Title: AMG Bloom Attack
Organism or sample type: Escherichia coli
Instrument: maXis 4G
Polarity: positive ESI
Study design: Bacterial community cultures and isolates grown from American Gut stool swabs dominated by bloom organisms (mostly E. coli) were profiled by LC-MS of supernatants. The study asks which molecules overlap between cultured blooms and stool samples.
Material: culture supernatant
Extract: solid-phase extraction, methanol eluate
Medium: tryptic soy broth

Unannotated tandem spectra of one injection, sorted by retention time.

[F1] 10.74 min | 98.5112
77.9994 ... 6 | 86.0062 ... 10 | 87.0020 ... 62 | 90.9523 ... 10 | 96.0082 ... 100

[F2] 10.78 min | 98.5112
86.0072 ... 32 | 87.0035 ... 55 | 88.0014 ... 17 | 90.9413 ... 15 | 95.0112 ... 27 | 96.0094 ... 100

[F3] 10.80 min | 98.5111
87.0027 ... 100 | 95.9898 ... 18 | 96.0102 ... 47 | 96.1018 ... 4

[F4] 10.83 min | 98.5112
87.0025 ... 100 | 90.9458 ... 6 | 96.0074 ... 83

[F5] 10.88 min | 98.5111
87.0040 ... 100 | 87.1931 ... 10 | 96.0087 ... 79 | 98.5124 ... 13

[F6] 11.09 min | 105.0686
99.0222 ... 15 | 103.0531 ... 12 | 105.0694 ... 100

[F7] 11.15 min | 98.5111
77.9980 ... 10 | 87.0026 ... 100 | 87.5049 ... 11 | 96.0087 ... 22

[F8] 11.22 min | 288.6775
86.0928 ... 13 | 110.0709 ... 100 | 111.0717 ... 12 | 116.0684 ... 70 | 116.1028 ... 12 | 131.9358 ... 8 | 134.0139 ... 12 | 138.0600 ... 11 | 147.9572 ... 11 | 150.0224 ... 12
167.9125 ... 12 | 178.1333 ... 17 | 183.1398 ... 12 | 192.9081 ... 12 | 193.1544 ... 9 | 193.9653 ... 7 | 200.0282 ... 12 | 211.1468 ... 20 | 222.0926 ... 14 | 223.1526 ... 43
224.1564 ... 9 | 226.0277 ... 11 | 229.9248 ... 7 | 234.1158 ... 7 | 235.8755 ... 9 | 243.1299 ... 14 | 248.8716 ... 7 | 251.1514 ... 32 | 257.0195 ... 5 | 263.9563 ... 7
267.0115 ... 7 | 274.2009 ... 7 | 279.9470 ... 10

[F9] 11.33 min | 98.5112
86.0036 ... 14 | 87.0028 ... 100 | 89.9641 ... 9 | 96.0085 ... 60

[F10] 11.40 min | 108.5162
86.0060 ... 14 | 87.0038 ... 100 | 94.0126 ... 10 | 95.9938 ... 13 | 96.0094 ... 64 | 97.0085 ... 8 | 105.0139 ... 18

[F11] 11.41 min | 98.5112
77.9986 ... 7 | 86.0049 ... 12 | 87.0035 ... 100 | 90.9460 ... 3 | 95.0095 ... 6 | 96.0092 ... 59

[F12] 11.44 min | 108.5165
85.0072 ... 11 | 86.0068 ... 8 | 86.8733 ... 7 | 87.0021 ... 100 | 96.0094 ... 61 | 97.0105 ... 9 | 104.0156 ... 8 | 105.0194 ... 11

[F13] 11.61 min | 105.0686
79.0533 ... 15 | 105.0678 ... 100

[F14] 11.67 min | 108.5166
86.0067 ... 16 | 87.0023 ... 100 | 87.0693 ... 8 | 88.0027 ... 34 | 95.0128 ... 27 | 96.0075 ... 73 | 97.0078 ... 23 | 98.0139 ... 9 | 99.9445 ... 8 | 106.0133 ... 27
107.0118 ... 11

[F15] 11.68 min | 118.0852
94.9400 ... 4 | 100.0761 ... 7 | 104.9395 ... 7 | 118.0839 ... 100

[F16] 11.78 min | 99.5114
78.9978 ... 9 | 88.0027 ... 41 | 97.0101 ... 100

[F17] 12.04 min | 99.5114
78.9973 ... 13 | 87.0025 ... 7 | 88.0027 ... 39 | 89.0006 ... 25 | 97.0090 ... 100 | 98.0061 ... 20

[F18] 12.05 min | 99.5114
76.9307 ... 5 | 78.9977 ... 3 | 87.0048 ... 10 | 88.0035 ... 40 | 89.0041 ... 8 | 95.0110 ... 4 | 96.0101 ... 4 | 97.0085 ... 100 | 98.0071 ... 9

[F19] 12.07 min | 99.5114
86.9957 ... 8 | 88.0037 ... 59 | 89.0015 ... 8 | 90.0014 ... 7 | 97.0071 ... 100 | 98.0060 ... 12

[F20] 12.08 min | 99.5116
78.9936 ... 6 | 87.0037 ... 12 | 88.0036 ... 15 | 97.0084 ... 100 | 98.0058 ... 3

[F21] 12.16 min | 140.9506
85.9447 ... 10 | 96.9703 ... 6 | 103.9542 ... 8 | 112.9617 ... 7 | 113.9544 ... 6 | 114.9797 ... 8 | 116.9699 ... 17 | 118.9645 ... 12 | 121.9529 ... 8 | 124.9575 ... 12
126.9673 ... 9 | 127.9571 ... 9 | 129.9501 ... 7 | 131.9734 ... 7 | 133.9649 ... 5 | 139.0916 ... 14 | 140.9499 ... 100

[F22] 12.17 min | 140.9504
82.0240 ... 8 | 99.9311 ... 6 | 102.9379 ... 4 | 105.0333 ... 8 | 126.9713 ... 7 | 131.9501 ... 8 | 132.9696 ... 15 | 135.9536 ... 4 | 140.9508 ... 100

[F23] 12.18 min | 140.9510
88.9462 ... 13 | 101.9489 ... 8 | 117.9406 ... 11 | 125.9643 ... 7 | 126.9664 ... 27 | 138.9453 ... 9 | 140.9502 ... 100

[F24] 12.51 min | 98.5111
86.0090 ... 10 | 87.0024 ... 93 | 87.0488 ... 7 | 95.0078 ... 6 | 96.0076 ... 100 | 97.0082 ... 6

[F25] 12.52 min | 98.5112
77.9956 ... 5 | 87.0028 ... 100 | 88.0061 ... 5 | 88.0196 ... 6 | 90.9400 ... 3 | 95.0102 ... 6 | 96.0092 ... 81

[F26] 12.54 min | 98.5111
77.9976 ... 3 | 86.0046 ... 5 | 87.0042 ... 74 | 88.0047 ... 12 | 90.9419 ... 5 | 95.0086 ... 8 | 96.0084 ... 100 | 97.0074 ... 6

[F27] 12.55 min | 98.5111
77.9995 ... 6 | 84.9454 ... 4 | 86.0040 ... 5 | 87.0026 ... 94 | 87.0804 ... 5 | 88.0252 ... 14 | 90.9498 ... 9 | 96.0084 ... 100

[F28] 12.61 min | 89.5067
84.5042 ... 3 | 85.5202 ... 7 | 87.0035 ... 100 | 87.1210 ... 3

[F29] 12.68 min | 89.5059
77.9981 ... 10 | 86.0056 ... 7 | 87.0027 ... 100 | 87.0255 ... 4

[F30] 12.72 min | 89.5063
77.9980 ... 6 | 86.0040 ... 4 | 87.0040 ... 100 | 87.0842 ... 3

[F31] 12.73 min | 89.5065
86.0042 ... 8 | 87.0033 ... 100

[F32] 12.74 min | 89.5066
77.9980 ... 4 | 87.0032 ... 100 | 87.0395 ... 3

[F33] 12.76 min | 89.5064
86.0047 ... 5 | 87.0036 ... 100

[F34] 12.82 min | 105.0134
78.9959 ... 71 | 79.0531 ... 100 | 95.0355 ... 91 | 99.0246 ... 51

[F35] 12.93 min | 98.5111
86.0083 ... 12 | 87.0040 ... 68 | 95.0117 ... 8 | 96.0097 ... 100
